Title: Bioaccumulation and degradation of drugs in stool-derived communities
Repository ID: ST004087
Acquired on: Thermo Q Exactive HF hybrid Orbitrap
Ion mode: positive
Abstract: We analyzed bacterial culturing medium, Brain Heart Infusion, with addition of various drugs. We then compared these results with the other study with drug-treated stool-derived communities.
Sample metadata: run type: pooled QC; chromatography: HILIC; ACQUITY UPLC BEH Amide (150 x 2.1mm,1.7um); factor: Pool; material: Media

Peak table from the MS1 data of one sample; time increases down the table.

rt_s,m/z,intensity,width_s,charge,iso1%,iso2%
129,528.249,1.2e6,2,-,-,-
129,273.145,6.0e5,4,-,-,-
129,118.098,6.0e5,2,-,-,-
129,98.072,5.7e5,2,-,-,-
129,176.082,4.6e5,2,-,-,-
129,394.234,3.7e5,4,-,-,-
129,183.113,1.8e6,3,-,-,-
129,294.167,1.4e6,2,-,-,-
129,297.181,4.4e5,3,-,-,-
129,226.107,3.5e5,2,-,-,-
130,335.044,1.4e6,2,-,-,-
130,202.155,8.6e5,3,-,-,-
130,214.107,8.3e5,3,-,-,-
130,479.286,8.3e5,2,-,-,-
130,346.161,6.9e5,2,-,-,-
130,273.074,6.2e5,2,-,-,-
130,680.398,5.8e5,2,-,-,-
130,507.209,4.4e5,5,-,-,-
130,273.218,3.6e5,2,-,-,-
130,229.097,4.6e6,2,1,14,-
130,725.398,3.3e6,2,1,44,-
130,293.172,2.7e6,2,-,-,-
130,76.076,1.4e6,2,-,-,-
130,550.336,1.2e6,2,-,-,-
130,549.340,1.1e6,2,-,-,-
130,513.268,9.7e5,2,-,-,-
130,82.054,7.2e5,3,-,-,-
130,313.143,6.8e5,27,-,-,-
130,253.118,5.9e5,5,-,-,-
130,497.345,4.0e5,4,-,-,-
130,157.134,3.8e5,2,-,-,-
130,524.344,2.7e6,3,1,26,-
130,235.055,2.1e6,3,-,-,-
130,386.168,2.1e6,2,-,-,-
130,581.366,1.9e6,2,1,25,-
130,235.097,1.5e6,3,-,-,-
130,173.129,1.5e6,3,-,-,-
130,229.155,1.4e6,4,-,-,-
130,117.102,1.2e6,3,-,-,-
130,158.097,8.6e5,3,-,-,-
130,374.276,8.6e5,2,-,-,-
130,413.276,7.7e5,4,1,27,-
130,224.151,5.5e5,2,-,-,-
130,271.140,5.0e5,5,-,-,-
130,253.154,5.0e5,4,-,-,-
130,171.113,4.7e5,9,-,-,-
130,170.081,4.6e5,3,-,-,-
130,582.397,4.4e5,2,-,-,-
131,316.223,4.9e6,3,1,19,-
131,221.103,2.5e6,2,-,-,-
131,631.320,1.9e6,2,-,-,-
131,657.397,1.4e6,2,-,-,-
131,399.260,1.3e6,5,1,21,-
131,282.156,1.2e6,3,-,-,-
131,326.171,1.1e6,6,-,-,-
131,422.240,9.6e5,2,-,-,-
131,602.366,9.0e5,2,-,-,-
131,433.245,7.6e5,5,-,-,-
131,732.465,5.3e5,2,-,-,-
131,401.276,5.3e5,3,-,-,-
131,60.546,5.1e5,3,-,-,-
131,498.328,4.9e5,4,-,-,-
131,616.382,4.7e5,2,-,-,-
131,243.134,3.9e5,5,-,-,-
131,255.134,3.7e5,4,-,-,-
131,362.208,4.5e6,2,1,24,-
131,393.236,3.7e6,2,-,-,-
131,276.171,3.4e6,2,1,16,-
131,360.195,2.6e6,8,-,-,-
131,638.387,2.2e6,2,1,29,-
131,305.150,1.2e6,2,-,-,-
131,315.192,9.5e5,2,-,-,-
131,259.165,7.8e5,2,-,-,-
131,225.160,7.7e5,3,-,-,-
131,289.224,6.6e5,2,-,-,-
131,436.219,4.6e5,2,-,-,-
131,724.401,4.5e5,3,-,-,-
131,336.138,4.3e5,2,-,-,-
131,415.219,4.1e5,4,-,-,-
131,243.183,4.0e5,3,-,-,-
131,228.069,4.0e5,2,-,-,-
131,60.547,3.8e5,3,-,-,-
131,317.171,3.6e5,3,-,-,-
132,455.262,4.1e6,2,1,23,-
132,213.123,4.0e6,3,1,9,-
132,207.088,3.9e6,2,-,-,-
132,303.106,3.3e6,2,-,-,-
132,229.064,3.3e6,2,1,10,-
132,153.054,2.2e6,2,-,-,-
132,376.160,1.9e6,2,-,-,-
132,548.258,1.6e6,2,-,-,-
132,461.334,1.4e6,2,-,-,-
132,181.097,1.2e6,4,-,-,-
132,355.161,1.1e6,2,-,-,-
132,210.160,1.1e6,2,-,-,-
132,126.066,1.1e6,4,-,-,-
132,378.166,1.0e6,3,-,-,-
132,428.250,9.3e5,2,-,-,-
132,210.135,7.9e5,2,-,-,-
132,414.235,7.1e5,2,-,-,-
132,399.273,6.9e5,2,-,-,-
132,172.956,6.7e5,3,-,-,-
132,241.154,6.7e5,3,-,-,-
132,618.361,6.6e5,2,1,37,-
132,519.293,6.4e5,2,-,-,-
132,99.301,5.9e5,3,-,-,-
132,321.145,5.9e5,2,-,-,-
132,349.176,5.9e5,2,-,-,-
132,720.381,5.4e5,2,1,48,-
132,240.123,5.3e5,3,-,-,-
132,477.271,5.0e5,5,-,-,-
132,284.124,4.6e5,2,-,-,-
132,99.303,4.4e5,3,-,-,-
132,339.166,4.1e5,3,-,-,-
132,62.036,4.0e5,3,-,-,-
132,442.228,4.0e5,2,-,-,-
132,219.124,3.7e5,2,-,-,-
132,251.114,3.5e6,2,-,-,-
132,115.087,3.1e6,2,-,-,-
132,185.128,2.0e6,2,-,-,-
132,239.139,1.8e6,3,1,11,-
132,258.109,1.7e6,2,-,-,-
132,268.104,1.4e6,2,-,-,-
132,271.165,1.3e6,2,-,-,-
132,236.176,1.2e6,2,-,-,-
132,88.076,1.1e6,2,-,-,-
132,346.234,1.0e6,3,-,-,-
132,225.087,8.7e5,2,-,-,-
132,441.223,7.7e5,4,-,-,-
132,547.297,7.7e5,3,-,-,-
132,217.155,7.6e5,2,-,-,-
132,182.081,7.5e5,3,-,-,-
132,351.202,7.2e5,2,-,-,-
132,358.209,7.1e5,2,-,-,-
132,259.129,6.7e5,2,-,-,-
132,302.171,6.6e5,3,-,-,-
132,135.030,6.3e5,2,-,-,-
132,185.092,5.9e5,4,-,-,-
132,379.198,5.5e5,2,-,-,-
132,145.134,5.2e5,2,-,-,-
132,232.129,5.1e5,3,-,-,-
132,170.092,5.0e5,2,-,-,-
132,228.135,4.4e5,2,-,-,-
132,236.059,4.2e5,6,-,-,-
133,304.166,4.2e6,2,1,16,-
133,404.133,2.8e6,2,-,-,-
133,358.143,2.0e6,4,1,14,-
133,235.075,1.8e6,3,-,-,-
133,209.129,1.6e6,3,-,-,-
133,604.345,1.6e6,3,1,26,-
133,240.171,1.5e6,2,-,-,-
133,140.082,1.1e6,2,-,-,-
133,335.146,1.0e6,2,-,-,-
133,258.134,9.0e5,3,-,-,-
133,484.313,5.8e5,2,-,-,-
133,250.119,5.6e5,3,-,-,-
133,279.668,5.0e5,2,-,-,-
133,123.055,4.7e5,3,-,-,-
133,183.077,4.5e5,3,-,-,-
133,350.207,4.4e5,3,-,-,-
133,189.123,4.3e5,3,-,-,-
133,274.140,4.0e5,2,-,-,-
133,263.142,5.3e6,4,-,-,-
133,344.182,2.6e6,2,1,12,-
133,689.435,1.9e6,3,1,45,10
133,225.123,1.4e6,3,-,-,-
133,429.235,8.8e5,2,-,-,-
133,199.108,5.3e5,4,-,-,-
133,132.572,4.0e5,2,-,-,-
133,653.339,3.9e5,3,-,-,-
133,265.652,3.8e5,2,-,-,-
133,180.102,2.3e6,3,-,-,-
133,345.221,1.1e6,3,2,46,-
133,317.182,9.3e5,3,1,18,-
133,203.129,9.3e5,3,-,-,-
133,232.168,6.5e5,4,-,-,-
133,193.097,5.7e5,3,-,-,-
133,291.134,3.7e5,3,-,-,-
134,338.182,2.0e6,2,1,21,-
134,233.103,1.9e6,2,1,9,-
134,419.232,1.6e6,2,1,21,-
134,228.123,6.7e5,2,-,-,-
134,162.076,6.0e5,3,-,-,-
134,713.067,3.7e6,2,1,8,74
134,343.188,3.2e6,2,1,15,10
134,711.070,2.8e6,2,1,12,-
134,709.073,1.5e6,3,-,-,-
134,717.061,1.4e6,2,-,-,-
134,63.539,9.8e5,2,-,-,-
134,329.150,8.4e5,2,-,-,-
134,474.235,8.2e5,2,1,39,-
134,719.058,7.2e5,2,-,-,-
134,334.140,5.4e5,3,-,-,-
134,446.054,5.2e5,2,-,-,-
134,338.050,5.0e5,3,-,-,-
134,340.047,4.8e5,2,-,-,-
134,444.057,4.2e5,2,-,-,-
134,499.057,3.9e5,2,-,-,-
134,552.060,3.7e5,2,1,42,-
135,295.165,5.0e6,3,1,17,-
